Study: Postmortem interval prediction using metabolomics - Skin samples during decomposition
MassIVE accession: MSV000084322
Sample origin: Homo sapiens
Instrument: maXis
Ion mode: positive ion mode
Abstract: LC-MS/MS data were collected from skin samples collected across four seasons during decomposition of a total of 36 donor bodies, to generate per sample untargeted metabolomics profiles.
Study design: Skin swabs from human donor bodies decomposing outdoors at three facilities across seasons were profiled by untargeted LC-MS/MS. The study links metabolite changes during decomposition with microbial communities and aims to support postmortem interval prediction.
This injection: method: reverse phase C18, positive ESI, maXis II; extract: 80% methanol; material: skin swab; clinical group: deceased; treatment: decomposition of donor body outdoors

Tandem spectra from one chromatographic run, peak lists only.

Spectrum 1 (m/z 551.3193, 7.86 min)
        No.         m/z  norm. int.
          1    375.1799          18
          2    395.2135          10
          3    449.2497          27
          4    450.2326           9
          5    451.2697          21
          6    477.2236          18
          7    495.2496          11
          8    549.2802          22
          9    549.3783         154
         10    551.3149         999

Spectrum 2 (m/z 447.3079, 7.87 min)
        No.         m/z  norm. int.
          1    167.0678         145
          2    275.1998          70
          3    303.1345          62
          4    303.1754          67
          5    303.2305         999
          6    304.2218         194
          7    315.0970          47
          8    445.2297         126
          9    445.3753         203
         10    447.3032         103

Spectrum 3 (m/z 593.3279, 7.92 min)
        No.         m/z  norm. int.
          1    279.2226         135
          2    293.2114         169
          3    294.2156         109
          4    481.1953         131
          5    535.2527         115
          6    537.2454         145
          7    538.2870         116
          8    591.3189         176
          9    591.3697         162
         10    593.3305         999

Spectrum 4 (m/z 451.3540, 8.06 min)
        No.         m/z  norm. int.
          1     97.0829         627
          2    135.1200         903
          3    147.1205         606
          4    157.0545         755
          5    177.1551         659
          6    189.1378         914
          7    201.1286         840
          8    415.3277         638
          9    434.2933         691
         10    449.3620         999

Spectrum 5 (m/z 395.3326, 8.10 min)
        No.         m/z  norm. int.
          1     90.0623         381
          2     95.0839         391
          3    111.1157         318
          4    132.1023         439
          5    145.1034         593
          6    159.0999         285
          7    181.0874         289
          8    243.1686         314
          9    377.3198         483
         10    393.3576         999

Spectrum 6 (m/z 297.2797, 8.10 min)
        No.         m/z  norm. int.
          1     95.0519         649
          2    109.1024         569
          3    167.1466         679
          4    261.2541         989
          5    262.2176         609
          6    277.2229         669
          7    279.2360         669
          8    279.2665         959
          9    280.2409         809
         10    297.2830         999

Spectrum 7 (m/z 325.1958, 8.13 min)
        No.         m/z  norm. int.
          1    189.1121          86
          2    227.2091          91
          3    229.1748         107
          4    241.2152          96
          5    242.2132         109
          6    283.2277         136
          7    283.2647         114
          8    285.2773         149
          9    323.2979          84
         10    325.1957         999

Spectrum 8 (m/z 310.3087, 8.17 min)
        No.         m/z  norm. int.
          1    118.0140         709
          2    133.1007         919
          3    144.1394         999
          4    187.1115         806
          5    191.1441         725
          6    211.1427         693
          7    233.1124         951
          8    275.2566         822
          9    290.2939         935
         10    293.2252         677

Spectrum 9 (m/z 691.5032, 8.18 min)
        No.         m/z  norm. int.
          1    117.0949         253
          2    215.1343         163
          3    233.1728         204
          4    291.2186         195
          5    447.2837         146
          6    448.2899         143
          7    505.3521         145
          8    689.3637         282
          9    689.4952         249
         10    691.5087         999

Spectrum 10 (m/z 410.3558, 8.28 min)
        No.         m/z  norm. int.
          1    111.1054         299
          2    146.1215         535
          3    184.1348         340
          4    191.1786         315
          5    211.1299         319
          6    391.3560         692
          7    392.3434         514
          8    393.3462         307
          9    408.3945         398
         10    410.3513         999

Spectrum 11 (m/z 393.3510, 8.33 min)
        No.         m/z  norm. int.
          1     83.0854         361
          2     93.0741         380
          3    111.1216         399
          4    133.0829         305
          5    135.0740         300
          6    141.0459         450
          7    158.1092         389
          8    233.1997         422
          9    249.1639         291
         10    393.3542         999

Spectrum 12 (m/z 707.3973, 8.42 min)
        No.         m/z  norm. int.
          1     99.0843          50
          2    115.0777          88
          3    117.0899          51
          4    175.1367          56
          5    289.2092          42
          6    291.2133          46
          7    337.1022          50
          8    651.3331          88
          9    705.5126          64
         10    707.3964         999

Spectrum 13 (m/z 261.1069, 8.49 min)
        No.         m/z  norm. int.
          1    121.1430          35
          2    148.1882          35
          3    261.1071         999

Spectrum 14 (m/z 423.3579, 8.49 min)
        No.         m/z  norm. int.
          1    125.0901         315
          2    135.1129         301
          3    175.1459         354
          4    180.9866         478
          5    265.2220         430
          6    349.1677         311
          7    400.2350         359
          8    407.3295         798
          9    408.3543         411
         10    423.3625         999

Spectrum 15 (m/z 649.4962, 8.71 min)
        No.         m/z  norm. int.
          1    277.2080         253
          2    279.2357         225
          3    324.3131         232
          4    337.1067         381
          5    353.2686         438
          6    368.2454         183
          7    631.4990         264
          8    647.3961         183
          9    647.4601         386
         10    649.4962         999

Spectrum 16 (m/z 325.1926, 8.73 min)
        No.         m/z  norm. int.
          1     99.1227         984
          2    109.0614         560
          3    172.1331         651
          4    175.1450         651
          5    202.1252         818
          6    237.1474         757
          7    243.8796         999
          8    306.2460         590
          9    307.3056         772
         10    323.2976         590

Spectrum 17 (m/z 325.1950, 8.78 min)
        No.         m/z  norm. int.
          1    211.1615         166
          2    232.7863          98
          3    323.2527         120
          4    323.2858         181
          5    325.1956         999

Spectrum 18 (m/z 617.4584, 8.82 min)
        No.         m/z  norm. int.
          1     93.0736         375
          2    235.1362         288
          3    261.2238         265
          4    319.2253         372
          5    321.2754         365
          6    323.2563         272
          7    335.2101         999
          8    336.2213         644
          9    614.4636         282
         10    615.4584         654

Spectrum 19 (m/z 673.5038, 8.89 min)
        No.         m/z  norm. int.
          1    195.0937          78
          2    222.2259          79
          3    249.1122          83
          4    280.2560          78
          5    304.1619          91
          6    317.1713          80
          7    335.2679          94
          8    387.2185          83
          9    671.4838         251
         10    673.4974         999

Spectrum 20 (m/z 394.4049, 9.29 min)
        No.         m/z  norm. int.
          1     83.0893          64
          2     97.1032          44
          3    125.1326          43
          4    134.1001          59
          5    165.1764          45
          6    178.1684          56
          7    184.1772          42
          8    216.1821          59
          9    255.1963          69
         10    394.3994         999

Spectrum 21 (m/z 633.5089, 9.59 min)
        No.         m/z  norm. int.
          1     99.0848          94
          2    279.2250         151
          3    323.2761         111
          4    323.3072         109
          5    351.2549         217
          6    353.2633         132
          7    617.5142         177
          8    630.4908          99
          9    631.4868         999
         10    633.5062         766

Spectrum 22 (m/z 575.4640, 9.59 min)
        No.         m/z  norm. int.
          1     95.0873         893
          2    107.0832         693
          3    162.1073         773
          4    261.1051         973
          5    291.1854         853
          6    293.2018         773
          7    308.2256         999
          8    337.0985         746
          9    573.2777         746
         10    573.4556         920

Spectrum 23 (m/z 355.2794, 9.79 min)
        No.         m/z  norm. int.
          1    118.0879         999
          2    133.9739         527
          3    169.8560         250
          4    222.0533         832
          5    255.0836         666
          6    277.2176         597
          7    279.2303         402
          8    280.2329         416
          9    337.1739         680
         10    353.2328         541

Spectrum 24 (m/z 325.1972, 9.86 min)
        No.         m/z  norm. int.
          1    137.1319          68
          2    160.0842          26
          3    168.0571          55
          4    178.0758          26
          5    220.8580          58
          6    294.9530          26
          7    313.1064          26
          8    323.0734         112
          9    323.3021          76
         10    325.1968         999
